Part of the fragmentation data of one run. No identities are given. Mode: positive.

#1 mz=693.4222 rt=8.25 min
227.123   999; 228.134   385;
229.121   433; 365.135   566;
393.293   349; 399.225   409;
417.237   505; 484.368   529;
690.498   626; 691.437   878

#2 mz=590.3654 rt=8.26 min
261.131   87; 299.281   108;
493.407   909; 494.405   291;
510.432   999; 511.436   609;
512.451   168; 515.392   228;
587.385   99; 588.394   192

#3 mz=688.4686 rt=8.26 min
125.094   325; 171.100   198;
227.125   694; 397.219   858;
398.222   344; 415.228   999;
483.365   760; 484.370   221;
653.457   956; 654.465   478

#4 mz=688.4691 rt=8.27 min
171.101   147; 227.125   848;
397.219   797; 398.218   224;
415.229   999; 416.233   259;
483.363   753; 484.372   294;
653.461   729; 654.461   329

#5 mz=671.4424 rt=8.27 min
125.094   235; 227.126   999;
245.137   209; 397.218   580;
415.232   591; 417.234   213;
483.366   668; 484.369   242;
653.460   500; 654.460   389

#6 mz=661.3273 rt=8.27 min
239.085   365; 287.147   451;
327.192   322; 337.103   451;
365.131   505; 497.372   312;
538.368   398; 541.407   999;
542.405   967; 659.453   333

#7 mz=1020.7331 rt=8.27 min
127.076   333; 143.087   358;
146.070   345; 173.154   728;
231.191   999; 289.236   345;
314.776   333; 532.379   543;
617.332   395; 892.681   382

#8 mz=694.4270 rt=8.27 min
145.101   606; 166.048   409;
171.134   999; 197.996   469;
227.196   469; 228.198   560;
365.132   530; 691.455   424;
691.508   560; 692.510   469

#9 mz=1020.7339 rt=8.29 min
97.065   408; 123.109   324;
127.830   338; 163.148   324;
173.152   999; 231.192   915;
232.200   394; 289.238   619;
1003.756   352; 1016.621   352

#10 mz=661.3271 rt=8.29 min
239.080   223; 243.116   341;
293.246   199; 365.135   360;
497.366   217; 541.406   999;
542.410   292; 543.414   230;
581.397   267; 659.466   205

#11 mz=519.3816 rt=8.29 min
115.110   237; 173.153   508;
231.192   270; 233.170   248;
299.242   254; 510.888   999;
511.395   896; 511.896   329;
513.361   885; 513.867   335

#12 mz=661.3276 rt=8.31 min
142.938   109; 153.092   86;
239.084   250; 243.117   106;
309.122   86; 331.178   103;
366.129   129; 541.406   999;
542.409   112; 557.400   135

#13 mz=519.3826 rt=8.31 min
173.151   305; 177.090   221;
233.173   257; 243.173   333;
269.719   173; 510.889   967;
511.390   999; 511.890   277;
513.368   389; 514.366   177

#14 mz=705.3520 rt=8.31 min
105.032   82; 195.057   70;
283.111   68; 287.146   90;
365.135   999; 366.137   131;
585.431   387; 586.431   118;
625.423   84; 667.467   70

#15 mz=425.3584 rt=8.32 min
95.083   375; 109.100   520;
121.099   387; 147.115   445;
205.193   999; 207.173   421;
217.194   479; 231.206   421;
329.283   445; 423.357   398

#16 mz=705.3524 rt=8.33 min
163.070   100; 309.273   76;
365.134   999; 366.138   203;
585.430   631; 586.435   198;
587.432   107; 601.419   109;
603.447   80; 703.468   76

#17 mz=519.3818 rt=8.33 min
115.110   415; 173.150   427;
177.090   288; 272.192   195;
510.890   550; 511.388   999;
511.892   303; 512.385   221;
512.411   183; 513.869   251

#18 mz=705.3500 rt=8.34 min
142.940   125; 163.075   109;
265.093   85; 309.125   83;
365.134   999; 366.137   230;
585.431   565; 586.440   374;
587.438   114; 603.445   107

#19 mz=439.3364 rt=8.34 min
93.068   999; 105.067   838;
107.087   773; 121.101   999;
137.094   773; 139.073   806;
173.127   773; 241.217   838;
405.340   935; 421.365   806

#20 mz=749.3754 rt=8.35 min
173.150   329; 214.154   229;
231.193   218; 269.720   198;
299.240   267; 629.457   999;
630.458   336; 648.473   267;
743.048   257; 747.561   191

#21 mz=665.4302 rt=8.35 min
151.099   476; 177.090   553;
296.228   492; 342.267   461;
365.134   553; 388.260   446;
662.352   999; 662.444   523;
663.376   768; 663.484   476

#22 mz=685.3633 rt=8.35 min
105.031   132; 226.158   138;
245.140   138; 338.110   138;
343.277   138; 603.443   999;
604.450   430; 605.448   182;
682.453   149; 683.438   259

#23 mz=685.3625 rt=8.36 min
105.035   307; 177.085   324;
341.267   351; 365.122   430;
457.327   289; 603.444   999;
604.451   771; 605.443   403;
682.547   351; 683.461   395

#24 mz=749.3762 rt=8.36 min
117.089   368; 157.123   368;
173.152   841; 231.194   361;
269.714   616; 298.739   488;
629.459   999; 630.463   631;
647.473   361; 747.549   571

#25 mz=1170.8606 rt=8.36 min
161.134   85; 261.261   70;
311.181   65; 397.380   999;
398.385   482; 399.384   91;
594.470   502; 595.470   363;
599.422   641; 600.425   167

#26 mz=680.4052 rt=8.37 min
105.031   182; 177.089   288;
337.101   589; 338.108   218;
341.268   154; 365.134   999;
366.138   422; 377.192   177;
598.490   255; 603.444   225

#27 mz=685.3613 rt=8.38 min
112.086   403; 121.099   419;
141.084   403; 149.133   403;
177.089   580; 227.126   999;
378.187   387; 603.436   596;
604.436   516; 651.472   612

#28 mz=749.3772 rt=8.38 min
117.088   459; 173.151   917;
231.192   500; 233.173   530;
269.714   734; 298.746   500;
337.103   877; 405.314   510;
629.453   999; 743.046   469

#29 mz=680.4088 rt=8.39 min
105.032   68; 177.087   154;
337.102   460; 338.103   77;
341.270   118; 365.132   999;
366.139   131; 377.190   75;
663.410   109; 664.423   84

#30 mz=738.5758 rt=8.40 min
145.121   999; 146.124   219;
173.153   194; 217.178   364;
289.236   512; 337.099   182;
365.138   191; 642.511   157;
721.586   159; 722.581   208

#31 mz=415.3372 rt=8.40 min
95.085   773; 109.097   935;
146.068   741; 147.117   741;
155.084   967; 159.115   999;
161.027   806; 178.167   773;
413.274   967; 413.379   773

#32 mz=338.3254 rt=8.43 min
109.100   348; 123.116   364;
125.128   331; 128.105   491;
135.116   408; 139.114   298;
198.184   480; 304.305   254;
321.315   999; 322.318   292

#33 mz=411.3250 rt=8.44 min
91.048   727; 107.088   787;
113.125   666; 200.165   666;
233.066   727; 251.056   877;
261.095   696; 389.723   666;
391.303   696; 395.358   999

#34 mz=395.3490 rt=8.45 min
91.053   201; 105.068   327;
133.099   221; 145.098   320;
147.116   235; 159.115   327;
161.130   223; 241.193   270;
255.208   208; 393.296   999

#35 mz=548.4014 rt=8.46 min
115.111   234; 173.151   312;
250.203   226; 295.220   265;
424.335   226; 539.910   687;
540.413   999; 540.912   258;
542.388   273; 542.906   484

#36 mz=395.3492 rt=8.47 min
105.069   201; 119.083   200;
133.099   363; 145.100   404;
147.116   284; 149.021   263;
159.115   434; 255.208   321;
275.270   215; 393.294   999

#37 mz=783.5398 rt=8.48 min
372.317   44; 393.294   999;
394.296   286; 413.263   396;
414.265   193

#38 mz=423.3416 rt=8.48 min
121.099   282; 191.145   156;
201.163   148; 205.159   164;
205.197   236; 217.191   223;
219.173   306; 327.266   999;
328.270   287; 339.265   311

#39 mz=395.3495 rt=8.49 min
105.068   481; 107.083   289;
133.097   459; 145.100   999;
147.117   459; 159.115   592;
160.118   318; 255.210   407;
275.269   277; 393.293   618

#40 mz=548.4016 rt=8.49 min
115.111   170; 117.090   138;
173.152   231; 231.197   138;
233.172   105; 539.911   999;
540.412   570; 540.911   134;
542.387   241; 542.890   237

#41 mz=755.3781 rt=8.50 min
115.111   148; 173.151   229;
231.190   145; 269.714   179;
365.133   999; 366.134   333;
367.151   122; 751.572   110;
752.070   245; 753.500   122

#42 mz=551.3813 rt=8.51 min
173.152   381; 231.192   352;
539.910   962; 540.411   844;
540.914   620; 542.387   571;
542.891   477; 548.423   905;
548.924   999; 549.425   310

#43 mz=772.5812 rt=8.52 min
111.116   393; 177.116   393;
184.075   377; 191.182   377;
227.196   999; 365.129   622;
377.214   393; 755.573   672;
756.603   459; 770.597   721

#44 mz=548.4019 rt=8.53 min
115.111   204; 117.088   178;
173.151   483; 298.737   123;
327.759   151; 539.911   999;
540.412   626; 540.916   222;
542.387   210; 542.889   116

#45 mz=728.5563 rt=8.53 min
98.102   299; 125.094   307;
177.110   314; 227.125   472;
337.101   999; 365.138   393;
453.245   440; 711.561   904;
712.566   472; 713.554   409

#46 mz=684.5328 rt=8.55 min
133.084   122; 177.112   110;
265.162   105; 366.140   107;
367.142   110; 386.370   110;
415.249   203; 667.532   999;
668.537   630; 669.522   125

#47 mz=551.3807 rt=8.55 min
115.110   293; 173.152   476;
539.910   361; 540.415   692;
540.911   465; 542.385   391;
542.890   372; 548.425   755;
548.925   999; 549.425   567

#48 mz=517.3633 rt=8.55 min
105.033   744; 145.099   823;
177.090   999; 229.142   607;
255.145   451; 261.140   451;
480.382   490; 514.421   490;
515.354   725; 515.367   940

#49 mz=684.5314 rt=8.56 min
133.084   331; 177.109   212;
227.126   238; 231.133   212;
365.135   271; 407.369   231;
423.368   238; 667.532   999;
668.535   655; 669.542   225

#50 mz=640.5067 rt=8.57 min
133.085   263; 177.110   163;
253.290   122; 325.186   135;
337.104   197; 365.138   163;
371.222   276; 385.367   203;
623.507   999; 624.510   460

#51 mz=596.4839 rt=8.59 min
133.082   207; 177.111   116;
283.174   91; 327.200   212;
341.339   79; 579.479   999;
580.482   232; 581.487   96;
582.471   88; 594.435   85

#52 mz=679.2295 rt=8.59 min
283.261   65; 337.103   450;
338.102   130; 355.248   43;
365.133   999; 366.138   156;
367.140   42; 613.443   48;
677.479   59

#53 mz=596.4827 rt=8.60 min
133.084   105; 177.111   120;
221.136   91; 265.163   79;
327.200   180; 341.336   150;
385.364   104; 579.481   999;
580.485   367; 581.488   121

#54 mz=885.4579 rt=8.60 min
105.028   999; 152.080   633;
177.084   902; 433.148   584;
459.350   852; 521.658   609;
544.394   584; 600.274   852;
605.382   584; 881.762   633

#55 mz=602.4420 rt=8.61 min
183.118   153; 261.108   430;
295.264   166; 308.221   174;
327.182   160; 365.134   999;
366.128   298; 583.513   166;
599.428   194; 599.514   222

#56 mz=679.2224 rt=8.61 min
107.964   46; 175.157   44;
261.113   54; 337.103   350;
338.107   170; 365.134   999;
366.137   266; 367.137   54;
676.463   51; 677.466   175

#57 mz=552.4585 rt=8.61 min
133.085   167; 177.110   122;
221.137   91; 253.285   84;
265.159   150; 283.172   284;
341.339   107; 535.453   999;
536.459   396; 537.464   115

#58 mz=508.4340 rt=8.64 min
133.085   189; 177.111   120;
239.147   294; 240.151   80;
341.339   107; 385.365   42;
491.430   999; 492.432   377;
493.435   129

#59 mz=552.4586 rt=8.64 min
133.086   166; 265.158   96;
277.214   102; 283.171   287;
341.339   155; 385.373   115;
535.454   999; 536.458   225;
537.402   94; 537.462   72

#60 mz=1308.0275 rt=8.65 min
429.372   121; 430.370   70;
451.354   999; 452.356   259;
453.360   70; 469.362   237;
470.366   168; 879.722   680;
880.724   381; 881.730   172

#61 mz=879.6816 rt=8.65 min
162.099   73; 341.264   86;
429.378   99; 451.354   999;
452.359   309; 453.364   75;
469.361   462; 470.365   223;
535.385   70; 876.622   153

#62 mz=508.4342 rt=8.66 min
133.084   184; 177.112   73;
239.148   155; 240.146   56;
341.341   63; 385.365   127;
403.372   60; 491.428   999;
492.430   412; 493.433   81

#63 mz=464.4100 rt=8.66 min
133.084   138; 169.191   41;
195.121   330; 196.126   67;
197.222   50; 255.267   58;
341.343   59; 447.403   999;
448.406   351; 449.410   84

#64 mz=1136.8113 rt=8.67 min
233.073   446; 307.252   468;
365.127   999; 367.211   468;
381.326   446; 395.368   489;
437.213   531; 524.409   722;
1124.830   531; 1132.852   468

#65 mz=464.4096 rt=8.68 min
133.085   150; 177.112   61;
195.121   229; 255.264   41;
313.306   41; 341.336   73;
447.403   999; 448.404   243;
449.407   49

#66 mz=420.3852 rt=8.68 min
133.085   227; 139.143   102;
149.025   108; 151.095   885;
152.099   137; 253.289   88;
337.095   63; 403.376   999;
404.381   347; 405.374   96

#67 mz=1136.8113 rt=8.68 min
105.071   594; 115.109   928;
126.099   618; 173.152   975;
231.196   999; 264.167   571;
289.248   571; 305.133   571;
341.960   642; 1134.500   642

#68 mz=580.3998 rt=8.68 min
173.153   573; 269.715   202;
568.932   533; 569.434   575;
569.934   233; 570.437   165;
572.416   259; 577.445   882;
577.948   999; 578.448   599

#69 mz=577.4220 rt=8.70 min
115.110   174; 173.152   371;
231.194   194; 269.716   131;
337.103   134; 568.932   999;
569.432   598; 569.937   238;
571.414   175; 571.912   190

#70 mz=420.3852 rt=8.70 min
133.086   195; 151.096   420;
171.133   118; 297.311   122;
337.101   155; 341.336   140;
401.204   88; 403.373   999;
404.380   206; 406.382   111

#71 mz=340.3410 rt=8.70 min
105.032   508; 125.833   209;
163.074   951; 301.087   169;
301.146   121; 338.108   999

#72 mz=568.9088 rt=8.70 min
115.110   666; 173.152   999;
175.127   256; 214.156   321;
231.194   577; 233.176   529;
269.721   387; 272.197   381;
298.738   797; 356.785   375

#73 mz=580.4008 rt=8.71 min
115.110   208; 173.150   427;
231.192   185; 568.931   368;
569.433   459; 569.934   273;
571.408   300; 577.444   999;
577.946   866; 578.447   503

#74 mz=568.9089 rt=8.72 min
115.109   312; 173.151   999;
175.131   247; 231.193   444;
233.171   470; 234.172   174;
269.717   382; 298.735   220;
299.241   170; 405.315   177

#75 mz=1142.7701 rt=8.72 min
173.157   232; 231.193   149;
247.027   167; 337.097   167;
366.133   155; 1137.849   440;
1138.705   149; 1138.863   963;
1139.867   999; 1140.876   172

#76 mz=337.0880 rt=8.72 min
171.071   908; 178.164   999;
197.037   908; 321.313   863;
335.126   818; 335.181   818;
335.238   863

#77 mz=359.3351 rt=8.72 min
105.031   433; 106.039   45;
135.117   42; 163.073   999;
164.077   150; 273.173   49

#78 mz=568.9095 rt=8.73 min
115.110   448; 117.088   364;
173.151   999; 231.193   577;
233.173   251; 241.197   377;
269.716   513; 289.232   289;
298.737   472; 327.759   414

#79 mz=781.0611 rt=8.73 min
173.152   248; 231.196   116;
337.101   279; 360.176   123;
365.133   999; 366.136   371;
465.366   126; 543.375   104;
777.088   101; 778.621   95

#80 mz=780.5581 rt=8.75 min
173.152   150; 175.131   59;
255.231   46; 337.104   209;
338.104   59; 343.146   46;
365.133   999; 366.138   132;
465.369   79; 772.102   49

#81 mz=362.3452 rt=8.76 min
105.032   243; 163.074   999;
164.077   113; 243.096   47;
299.295   46; 360.351   53

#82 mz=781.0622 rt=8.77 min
115.111   68; 117.089   94;
163.074   71; 173.152   91;
337.106   55; 365.134   999;
366.135   160

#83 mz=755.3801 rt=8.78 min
157.091   45; 233.173   61;
277.194   45; 337.102   999;
338.106   249; 339.111   53;
365.131   131; 366.137   43;
369.210   43; 441.313   56

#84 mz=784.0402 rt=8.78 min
173.151   60; 231.190   43;
337.102   82; 365.135   999;
366.136   269; 367.145   75;
780.591   177; 781.095   331;
781.594   231; 782.093   87

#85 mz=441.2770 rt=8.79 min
94.068   733; 111.043   766;
113.091   766; 158.107   700;
205.117   999; 205.194   799;
217.081   700; 345.280   700;
357.271   700; 425.359   733

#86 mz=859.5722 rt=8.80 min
298.725   95; 315.152   98;
365.132   230; 441.294   999;
442.300   594; 443.301   125;
444.298   128; 521.222   101;
547.383   105; 857.615   115

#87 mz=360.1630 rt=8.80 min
105.033   284; 106.035   66;
163.074   999; 164.077   231;
165.080   50

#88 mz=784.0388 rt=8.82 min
115.110   72; 173.152   114;
231.192   66; 337.102   149;
365.133   999; 366.137   213;
780.592   367; 781.096   582;
781.596   312; 782.092   124

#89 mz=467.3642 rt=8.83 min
149.058   666; 149.130   638;
159.111   638; 163.071   999;
165.923   721; 175.015   832;
193.117   638; 267.156   943;
421.353   694; 465.243   638

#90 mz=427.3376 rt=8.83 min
107.088   88; 131.080   88;
191.180   98; 197.129   88;
211.152   85; 385.256   88;
409.343   999; 410.343   254;
411.374   102; 425.280   105

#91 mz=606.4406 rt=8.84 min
115.111   297; 173.154   419;
298.731   216; 365.134   993;
366.133   398; 367.139   419;
597.954   972; 598.456   999;
598.963   432; 603.465   223

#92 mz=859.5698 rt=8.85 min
173.154   107; 187.944   58;
243.168   63; 441.294   999;
442.297   429; 443.303   172;
459.313   90; 575.466   73;
856.591   78; 857.694   73

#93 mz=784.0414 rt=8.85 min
115.109   92; 117.087   43;
173.151   64; 337.096   44;
365.134   999; 366.138   195;
780.593   298; 781.096   479;
781.597   253; 782.096   146

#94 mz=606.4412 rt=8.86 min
173.152   259; 269.714   239;
298.739   275; 365.136   553;
366.137   349; 597.954   999;
598.456   723; 598.958   357;
600.428   265; 600.930   244

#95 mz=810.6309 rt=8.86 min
145.121   999; 163.076   146;
217.177   184; 289.236   409;
361.294   267; 365.132   229;
433.349   184; 441.293   142;
455.326   173; 471.330   180

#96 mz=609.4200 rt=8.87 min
173.153   162; 423.359   603;
424.365   184; 597.950   468;
598.455   372; 598.962   135;
600.429   186; 606.465   990;
606.968   999; 607.469   448

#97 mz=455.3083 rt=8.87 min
95.045   66; 175.014   999;
176.016   86; 193.024   136;
315.170   98; 395.362   86;
413.186   68; 413.269   66;
414.380   91; 453.370   172

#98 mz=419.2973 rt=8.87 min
121.029   99; 127.146   232;
128.150   68; 149.022   999;
167.034   104; 255.193   73;
264.859   68; 275.163   91;
337.101   183; 417.324   76

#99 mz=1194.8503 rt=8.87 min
115.112   999; 170.103   699;
173.154   974; 344.239   624;
365.131   799; 394.218   699;
411.004   649; 423.361   699;
895.768   649; 1191.836   724

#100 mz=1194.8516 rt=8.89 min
99.081   261; 115.111   999;
173.148   500; 294.059   272;
353.239   284; 441.297   307;
456.872   307; 611.433   261;
663.543   261; 745.531   261

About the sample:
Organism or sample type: Homo sapiens
Instrument: maXis
Study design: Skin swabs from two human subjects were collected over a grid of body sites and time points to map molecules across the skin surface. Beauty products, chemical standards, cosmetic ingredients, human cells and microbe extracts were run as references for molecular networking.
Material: skin swab
Dataset: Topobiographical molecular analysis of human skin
